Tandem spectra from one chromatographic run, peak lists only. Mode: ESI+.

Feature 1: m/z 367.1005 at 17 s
185.0411 36
187.0420 3
187.0774 4
189.0527 3
203.0525 100
204.0566 5
205.0547 3
275.0619 2
365.0567 3
365.1068 49
367.1046 5

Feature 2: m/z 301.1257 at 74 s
98.9757 4
137.0605 8
159.0014 4
168.0540 4
177.0045 5
178.0656 4
187.0760 5
301.1259 100

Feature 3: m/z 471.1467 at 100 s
469.1393 11
471.1481 100

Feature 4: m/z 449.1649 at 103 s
109.0293 5
121.0286 100
122.0298 10
137.0620 5
139.0403 26
265.0686 12
266.0764 3
283.0813 21
284.0881 4

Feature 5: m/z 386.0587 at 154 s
149.0931 5
154.9301 3
205.0533 14
211.0730 3
221.0832 3
223.0651 29
224.0680 4
239.0956 4
241.0744 10
247.0653 15
265.0750 50
266.0755 7
271.0893 3
283.0842 100
284.0880 12
285.0903 4
301.0968 32
302.0907 3
363.0433 10
381.0547 10

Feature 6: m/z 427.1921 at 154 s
203.0509 5
249.1095 3
265.0738 4
266.0757 3
283.0850 13
363.0421 3
425.1870 3
427.1939 100

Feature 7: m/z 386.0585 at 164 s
105.0707 5
121.0287 3
133.0633 6
149.0976 4
161.0596 11
193.0888 4
205.0519 12
223.0658 27
239.0943 4
241.0728 17
247.0644 13
265.0747 56
266.0772 6
267.0803 4
271.0869 5
283.0852 100
284.0889 14
285.0902 3
301.0960 18
302.0971 4
363.0391 9
381.0498 5

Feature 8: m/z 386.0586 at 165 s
121.0279 3
161.0600 14
190.9480 3
193.0893 3
205.0545 14
221.0851 3
223.0628 29
239.0918 4
241.0753 23
242.0782 4
247.0613 12
265.0756 40
266.0794 5
283.0855 100
284.0902 11
285.0882 4
301.0972 22
363.0426 17
381.0496 9

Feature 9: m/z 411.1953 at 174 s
109.0997 2
145.1211 2
203.0527 14
353.1576 8
393.1862 2
409.1109 2
411.1991 100

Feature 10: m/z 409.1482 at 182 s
131.0878 5
145.0997 3
191.1062 3
203.0528 17
209.1177 11
231.0919 5
239.0686 4
247.0912 3
283.0632 3
409.1485 100

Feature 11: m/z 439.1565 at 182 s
133.0630 14
137.0586 47
157.0505 14
163.0368 14
165.0895 24
185.0454 36
201.0355 11
204.0822 25
259.0785 15
426.1418 16
439.1627 100

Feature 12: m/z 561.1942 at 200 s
131.0513 4
140.0679 2
155.0692 1
163.0742 1
175.0363 3
185.0399 1
202.0574 4
219.0616 2
220.0667 1
237.0293 1
337.1049 4
338.1079 1
351.1037 10
352.1072 2
363.0985 1
365.1221 7
366.1249 2
381.1095 1
399.1407 26
400.1461 7
543.1909 1
561.1953 100

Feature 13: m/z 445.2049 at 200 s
119.0500 4
133.1003 12
145.0267 4
147.0439 100
148.0496 7
161.0972 5
163.0385 4
165.0505 4
259.0792 91
260.0814 10
291.0874 4
309.0989 6
387.1629 45
388.1661 13
443.1938 7
445.2042 99

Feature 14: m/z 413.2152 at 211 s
107.0868 3
133.0882 3
147.0447 4
151.0421 3
353.1674 5
411.1977 88
413.2144 100

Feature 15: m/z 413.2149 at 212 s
127.0430 3
145.0480 4
147.0437 3
149.0552 3
163.0391 8
203.0481 3
327.1419 4
369.1541 3
371.1733 3
411.1977 19
413.2149 100

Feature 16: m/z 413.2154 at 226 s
121.0633 2
127.0380 7
133.0996 7
145.0449 4
147.0453 3
149.0949 7
158.9947 2
167.1062 3
175.0735 5
177.0086 4
203.0048 2
203.0526 100
204.0566 5
221.0600 2
231.1345 13
233.1518 3
327.1468 2
329.1593 6
371.1721 7
411.1992 97
413.2153 78

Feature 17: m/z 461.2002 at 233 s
131.0498 4
133.1009 3
135.1166 3
145.0304 2
163.0390 4
175.1505 3
177.0551 3
287.0547 100
288.0584 19
289.0630 2
461.1987 23

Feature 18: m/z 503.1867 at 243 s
85.0293 6
137.0591 100
138.0637 14
161.0594 12
163.0395 9
175.0754 46
176.0800 8
177.0555 10
187.0735 11
199.0764 16
251.1061 23
252.1101 7
259.0766 9
263.1078 9
279.1015 22
280.1059 6
291.1019 27
292.1097 10
311.1271 21
323.1295 10
324.1288 6
459.1846 20

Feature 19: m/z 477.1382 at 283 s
133.1021 2
147.0418 3
289.0518 8
300.0629 27
301.0668 7
302.0479 2
315.0859 100
316.0897 21
317.0612 3
317.0921 4
433.1490 3
435.1994 2

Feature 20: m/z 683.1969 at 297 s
221.0808 15
222.0831 3
286.0462 6
301.0709 100
302.0747 17
303.0745 3

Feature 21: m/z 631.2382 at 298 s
163.0381 3
221.0810 5
301.0649 3
411.1606 2
629.2221 3
629.3176 2
631.2368 100

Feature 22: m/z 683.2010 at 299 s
163.0393 3
221.0821 14
286.0425 4
301.0702 100
302.0714 25
303.0827 4
337.1019 5
393.0502 4
622.0269 4
657.0906 6

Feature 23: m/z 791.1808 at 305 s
163.0396 5
316.0573 30
317.0641 22
318.0654 4
467.0977 29
468.1018 7
629.1299 100
630.1335 32
631.1391 7

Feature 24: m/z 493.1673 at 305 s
123.0448 23
135.0441 12
147.0464 10
160.0492 12
161.0585 5
163.0401 9
175.0403 7
187.0383 5
191.0343 79
192.0362 7
204.0434 5
205.0486 5
268.0751 9
269.0760 7
295.0639 8
313.0721 100
314.0729 32
315.0797 5
319.0614 9
449.1761 22
450.1795 8
493.1634 28

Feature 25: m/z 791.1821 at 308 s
163.0380 6
316.0584 37
317.0650 21
318.0677 3
467.0981 25
468.0992 6
629.1284 100
630.1297 42
631.1354 9

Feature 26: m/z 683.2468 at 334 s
315.0858 6
337.0684 100
338.0714 19
369.1679 11
370.1728 2

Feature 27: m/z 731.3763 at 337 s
299.1999 4
339.1908 3
369.1680 100
370.1715 18
371.1790 10
372.1852 4
385.1948 26
386.2032 11
387.1802 9
549.2187 3

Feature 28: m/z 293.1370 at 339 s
89.0380 3
117.0331 27
118.0372 5
134.0369 4
135.0421 2
145.0284 80
146.0331 7
149.0602 22
177.0540 100
178.0564 11

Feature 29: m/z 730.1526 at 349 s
285.0757 100
286.0775 17
287.0786 3
341.0300 3
359.0435 17
377.0550 21
378.0539 3
607.0908 20
608.0958 6
625.1005 18
626.1073 9
627.1094 2

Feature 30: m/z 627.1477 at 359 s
135.0443 7
145.0287 5
151.0406 3
163.0383 100
164.0394 14
165.0466 4
255.0644 5
267.0643 5
268.0729 10
269.0798 7
295.0594 6
313.0705 13
314.0699 4
427.1172 3
447.1150 9
471.1037 4
477.9953 4
541.0060 3
542.0074 5
623.0307 7
624.0330 73
625.0338 11

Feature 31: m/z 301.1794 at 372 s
189.0535 21
203.0711 10
213.0929 5
216.0787 8
217.0826 10
231.1028 100
232.1077 15
245.1172 14
259.1310 4
301.1777 8

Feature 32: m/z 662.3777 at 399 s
191.1068 3
205.1223 2
215.1066 6
243.1380 6
245.1531 2
267.1744 15
268.1780 3
275.1279 2
285.1853 100
286.1888 21
287.1943 3
289.1436 5
303.1957 21
304.1992 4
313.1799 4
331.1911 98
332.1940 26
333.1969 4

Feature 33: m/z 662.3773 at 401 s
191.1065 2
215.1065 5
243.1379 5
267.1743 13
268.1779 2
275.1276 2
285.1851 88
286.1886 17
287.1943 2
289.1433 5
303.1956 17
304.1990 3
313.1798 4
331.1907 100
332.1938 20
333.1967 3

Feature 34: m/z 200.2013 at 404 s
88.0771 13
102.0915 16
130.1240 7
145.1034 6
155.0836 5
200.2026 100

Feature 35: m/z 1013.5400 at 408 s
331.1908 3
332.1944 2
353.1729 100
354.1762 22
355.1789 3
371.1832 9
683.3559 18
684.3593 8

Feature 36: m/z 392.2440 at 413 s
207.0721 5
215.1086 10
231.0995 11
243.1380 5
259.1310 9
267.1759 10
278.1212 8
285.1844 20
287.1296 14
301.1760 9
307.1672 47
313.1629 5
322.1652 6
329.2109 21
353.1722 100
354.1744 21
371.1802 12
375.2177 11
376.2193 8
377.1543 6

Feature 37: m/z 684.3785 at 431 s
205.1218 2
287.2007 21
288.2043 4
309.1828 9
333.2062 5
355.1882 100
356.1914 16
373.1991 4

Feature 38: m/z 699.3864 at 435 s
309.1823 2
321.1833 3
353.1727 4
355.1875 26
356.1935 6
365.1347 4
367.1883 100
368.1922 24
369.2010 9
385.1987 16
386.2021 3

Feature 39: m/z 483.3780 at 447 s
95.0850 10
107.0845 6
109.1020 10
121.1001 5
135.1201 8
139.1130 4
147.1177 6
149.1301 7
161.1352 9
179.1436 5
187.1447 4
189.1639 8
191.1820 17
203.1772 12
205.1906 4
217.1967 8
425.3793 18
426.3849 4
481.3215 9
483.3806 100

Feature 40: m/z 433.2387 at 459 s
119.0515 6
147.0440 100
148.0459 14
191.1086 5
205.1233 11

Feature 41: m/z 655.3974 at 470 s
269.1297 3
337.1051 3
337.1886 5
339.1937 53
340.1977 12
341.2093 100
342.2136 14
345.1907 8
345.6906 3
346.1980 9
346.6995 3
354.1943 5
355.2033 4
357.2023 3
359.2188 3
494.2865 4
495.2939 13
495.7973 7
496.3018 17
496.8048 10
497.3089 13
497.8130 7

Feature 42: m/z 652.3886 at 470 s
191.1068 20
269.1312 14
301.2155 23
337.1057 25
337.1892 34
338.2014 16
339.1935 96
340.1980 14
341.2077 48
345.1924 21
345.6951 15
346.1982 33
346.6991 18
347.2090 23
355.2039 19
356.2124 16
495.2941 44
495.7935 23
496.3015 92
496.8032 53
497.3099 100
497.8107 38

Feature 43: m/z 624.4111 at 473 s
323.1985 34
324.2017 6
325.2118 3
477.9893 4
540.0063 10
558.0162 3
622.0285 100

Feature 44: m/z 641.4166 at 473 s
323.1988 35
324.2002 10
325.2144 23
326.2192 4
337.1056 19
338.1067 3
339.1908 14
340.1998 5
341.2093 100
342.2116 24
343.2194 5
359.2175 6
517.2258 5
518.2220 3
535.2395 6
552.2382 13
553.2410 7
561.2141 4
579.2238 12
580.2257 6
621.2268 6
639.2429 34

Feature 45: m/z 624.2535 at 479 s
475.9944 2
477.9885 4
540.0058 10
545.2184 7
546.2223 3
558.0154 3
573.2126 4
605.2386 9
606.2426 3
622.0287 100
624.2522 4

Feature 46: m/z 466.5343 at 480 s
95.0834 5
98.9847 5
109.1045 4
121.1014 7
123.1156 4
127.0160 6
135.1183 7
155.0128 7
163.1143 4
163.1461 4
183.0441 8
265.2559 4
339.2878 89
340.2945 20
341.1668 4
439.2413 7
466.5346 100

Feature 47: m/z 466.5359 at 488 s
98.9852 3
127.0169 7
135.1178 4
155.0132 7
183.0422 9
201.0530 4
331.0806 5
339.2899 24
340.2909 6
466.5360 100

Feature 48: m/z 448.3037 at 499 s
139.0731 14
191.1069 39
192.1077 6
205.1219 34
217.1209 20
218.1292 6
287.2006 60
288.2041 15
307.1669 100
308.1724 15
309.1818 19
325.1814 4
327.1924 4
355.1936 4

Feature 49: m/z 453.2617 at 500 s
139.0726 12
203.1822 6
307.1661 100
308.1720 22
309.1821 31
310.1857 9
355.1917 4
407.2538 31
408.2578 11
451.2511 17
453.2624 44

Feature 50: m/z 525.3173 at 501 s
193.1202 64
194.1210 3
207.1033 3
211.1299 17
212.1371 3
309.1824 14
310.1855 4
353.1719 3
355.1876 100
356.1923 26
357.1997 5
373.1979 6
522.2864 5
522.5950 6
523.3069 10
523.6021 3
525.3177 64

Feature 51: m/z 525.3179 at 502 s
191.1029 7
193.1193 18
211.1314 7
308.1716 4
309.1815 24
354.1746 5
355.1877 100
356.1934 21
357.1926 4
373.1996 8
522.2833 5
522.5916 5
523.3049 19
523.6012 5
525.3239 13

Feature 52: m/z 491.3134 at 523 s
489.2879 4
491.3120 100

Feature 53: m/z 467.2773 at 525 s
85.1029 6
109.1000 12
135.1140 13
139.0734 37
242.2849 10
308.1755 6
323.1962 63
324.1996 15
341.2064 8
369.2150 7
467.2751 100

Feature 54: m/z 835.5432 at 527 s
95.0858 3
123.1166 2
137.1328 3
239.2392 7
263.2408 3
313.2726 5
337.2758 3
355.1862 3
507.3104 6
508.3158 3
575.5054 100
576.5072 42
577.5195 36
578.5231 17
579.5241 2

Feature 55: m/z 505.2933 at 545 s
191.1069 5
193.1227 9
287.0551 10
287.1978 5
307.1667 12
308.1758 10
309.1831 34
310.1895 15
311.1964 6
327.1983 7
353.1729 10
354.1806 27
355.1888 100
356.1971 12
357.1893 5
373.2011 5
503.2789 4
505.2956 25

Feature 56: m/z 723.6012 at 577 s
95.0864 3
109.1020 2
148.9971 17
149.1324 2
167.0079 2
175.1511 2
183.0415 2
263.2392 5
337.2770 6
573.4828 4
574.4968 2
575.4995 3
595.4191 2
595.4710 11
596.4745 4
597.4840 5
598.4968 2
599.5050 48
600.5079 16
601.5182 4
721.4778 12
723.6001 100

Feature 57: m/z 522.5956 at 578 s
270.3133 3
522.5980 100

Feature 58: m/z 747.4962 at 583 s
95.0880 11
123.1165 8
137.1334 8
148.9982 57
184.0740 90
267.2670 9
308.2933 11
467.2522 8
575.5015 26
576.5038 17
599.5020 21
600.5027 9
601.5092 8
603.5345 100
604.5375 53
605.5524 85
606.5472 30
621.4869 35
622.4917 23
744.4669 8
745.4700 10
747.4921 61

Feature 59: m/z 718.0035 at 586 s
117.0889 9
148.9979 40
233.1748 8
239.2357 10
263.2421 10
306.2794 10
308.2880 9
313.2012 10
389.2512 8
447.2869 12
563.3793 12
573.4911 42
574.4879 19
575.5014 100
576.5048 29
577.5217 24
578.5204 14
579.5364 7
595.4688 36
596.4765 11
597.4796 7
621.4827 7

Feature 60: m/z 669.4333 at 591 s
337.1039 8
573.4899 11
575.5016 14
580.2773 7
622.0316 5
646.4331 15
646.9254 8
667.3142 5
667.4057 19
669.4270 100

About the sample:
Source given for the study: food metagenome
Instrument: maXis
This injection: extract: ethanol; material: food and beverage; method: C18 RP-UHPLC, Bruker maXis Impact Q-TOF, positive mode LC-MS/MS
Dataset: Global Foodomics dataset 3500
